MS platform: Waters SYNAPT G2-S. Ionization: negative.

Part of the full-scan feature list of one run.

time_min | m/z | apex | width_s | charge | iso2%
0.12 | 486.7675 | 2.6e2 | 10 | - | -
0.14 | 138.9452 | 2.5e2 | 8 | - | -
0.14 | 166.9242 | 2.3e2 | 10 | - | -
0.16 | 328.9073 | 1.8e2 | 8 | - | -
0.17 | 265.1610 | 5.5e2 | 6 | - | -
0.17 | 340.8533 | 4.9e2 | 9 | - | -
0.17 | 332.8686 | 2.6e2 | 7 | - | -
0.17 | 333.1344 | 1.8e2 | 10 | - | -
0.21 | 208.9131 | 2.6e2 | 7 | - | -
0.21 | 307.8551 | 2.6e2 | 11 | - | -
0.21 | 339.8422 | 2.3e2 | 7 | - | -
0.21 | 321.9039 | 1.8e2 | 7 | - | -
0.23 | 528.8307 | 2.7e2 | 11 | - | -
0.23 | 125.8998 | 2.4e2 | 9 | - | -
0.23 | 393.8512 | 1.7e2 | 7 | - | -
0.24 | 460.8516 | 2.5e2 | 13 | - | -
0.24 | 474.8358 | 1.9e2 | 10 | - | -
0.26 | 498.7958 | 2.1e2 | 10 | - | -
0.26 | 499.9601 | 1.9e2 | 7 | - | -
0.26 | 344.8297 | 1.6e2 | 7 | - | -
0.26 | 560.8148 | 1.6e2 | 8 | - | -
0.29 | 121.0292 | 2.3e2 | 9 | - | -
0.29 | 409.1064 | 1.8e2 | 11 | - | -
0.29 | 466.8492 | 1.8e2 | 9 | - | -
0.31 | 305.0824 | 3.4e3 | 8 | 1 | -
0.31 | 213.0560 | 1.4e3 | 7 | - | -
0.31 | 397.1075 | 1.3e3 | 6 | 1 | -
0.31 | 154.9739 | 6.6e2 | 12 | - | -
0.33 | 196.9845 | 2.4e3 | 6 | - | -
0.33 | 112.9855 | 1.1e3 | 78 | - | -
0.33 | 262.9769 | 9.8e2 | 8 | - | -
0.33 | 230.9863 | 8.7e2 | 5 | - | -
0.33 | 276.9943 | 8.3e2 | 5 | - | -
0.33 | 236.9789 | 8.1e2 | 7 | - | -
0.33 | 398.9470 | 7.3e2 | 11 | - | -
0.33 | 381.1136 | 6.7e2 | 10 | - | -
0.33 | 130.9932 | 5.4e2 | 8 | - | -
0.33 | 310.8781 | 4.4e2 | 14 | - | -
0.33 | 229.0500 | 3.9e2 | 9 | - | -
0.36 | 168.9895 | 2.7e3 | 7 | - | -
0.36 | 204.0177 | 1.7e3 | 5 | - | -
0.36 | 500.9279 | 1.6e3 | 8 | - | -
0.36 | 246.9813 | 1.2e3 | 7 | - | -
0.36 | 297.2423 | 8.6e2 | 9 | - | -
0.36 | 243.9848 | 7.6e2 | 8 | - | -
0.36 | 226.9962 | 5.9e2 | 7 | - | -
0.36 | 264.8778 | 5.1e2 | 18 | - | -
0.36 | 296.9774 | 4.9e2 | 8 | - | -
0.36 | 180.9895 | 4.8e2 | 6 | - | -
0.36 | 294.8417 | 4.1e2 | 12 | - | -
0.36 | 118.9936 | 3.8e2 | 6 | - | -
0.36 | 348.8381 | 3.8e2 | 6 | - | -
0.36 | 261.9930 | 3.6e2 | 9 | - | -
0.36 | 212.9792 | 3.3e2 | 5 | - | -
0.36 | 280.9829 | 3.2e2 | 7 | - | -
0.36 | 189.9318 | 2.6e2 | 12 | - | -
0.38 | 146.9386 | 7.3e3 | 7 | - | -
0.38 | 218.0318 | 5.0e3 | 5 | - | -
0.38 | 102.9490 | 4.9e3 | 6 | - | -
0.38 | 159.0084 | 4.6e3 | 5 | - | -
0.38 | 219.0286 | 4.4e3 | 6 | - | -
0.38 | 158.0123 | 4.0e3 | 5 | - | -
0.38 | 131.0136 | 3.6e3 | 5 | - | -
0.38 | 336.8589 | 3.0e3 | 6 | 1 | 39
0.38 | 130.0175 | 2.7e3 | 5 | - | -
0.38 | 294.8303 | 2.4e3 | 8 | - | -
0.38 | 262.0380 | 2.2e3 | 3 | - | -
0.38 | 217.0352 | 2.2e3 | 4 | - | -
0.38 | 170.0281 | 1.9e3 | 7 | - | -
0.38 | 250.8400 | 1.5e3 | 6 | - | -
0.38 | 408.7888 | 1.3e3 | 10 | - | -
0.38 | 203.0347 | 1.3e3 | 6 | - | -
0.38 | 575.1248 | 1.2e3 | 8 | - | -
0.38 | 296.8445 | 1.1e3 | 6 | - | -
0.38 | 299.2590 | 1.1e3 | 13 | - | -
0.38 | 466.8175 | 1.1e3 | 8 | - | -
0.38 | 281.2492 | 9.8e2 | 10 | - | -
0.38 | 295.2282 | 9.6e2 | 10 | - | -
0.38 | 338.1421 | 9.2e2 | 7 | - | -
0.38 | 508.7482 | 8.4e2 | 10 | - | -
0.38 | 174.8782 | 8.1e2 | 5 | - | -
0.38 | 406.8276 | 7.8e2 | 6 | - | -
0.38 | 306.8638 | 7.0e2 | 4 | - | -
0.38 | 188.9320 | 6.7e2 | 7 | - | -
0.38 | 440.7600 | 6.7e2 | 7 | - | -
0.38 | 336.1276 | 6.1e2 | 5 | - | -
0.38 | 336.8783 | 5.7e2 | 9 | - | -
0.38 | 408.8396 | 5.6e2 | 12 | - | -
0.38 | 129.0202 | 5.5e2 | 5 | - | -
0.38 | 278.9134 | 4.8e2 | 11 | - | -
0.38 | 410.8234 | 4.0e2 | 19 | - | -
0.38 | 469.1691 | 3.1e2 | 9 | - | -
0.38 | 337.8749 | 2.7e2 | 5 | - | -
0.40 | 165.9792 | 1.2e4 | 7 | 1 | 11
0.40 | 322.1486 | 1.0e4 | 7 | 1 | -
0.40 | 190.9284 | 7.6e3 | 7 | - | -
0.40 | 320.8867 | 7.2e3 | 7 | 1 | -
0.40 | 429.1947 | 5.5e3 | 5 | 1 | 16
0.40 | 340.8360 | 4.9e3 | 7 | 1 | 17
0.40 | 401.1638 | 4.6e3 | 7 | 1 | 12
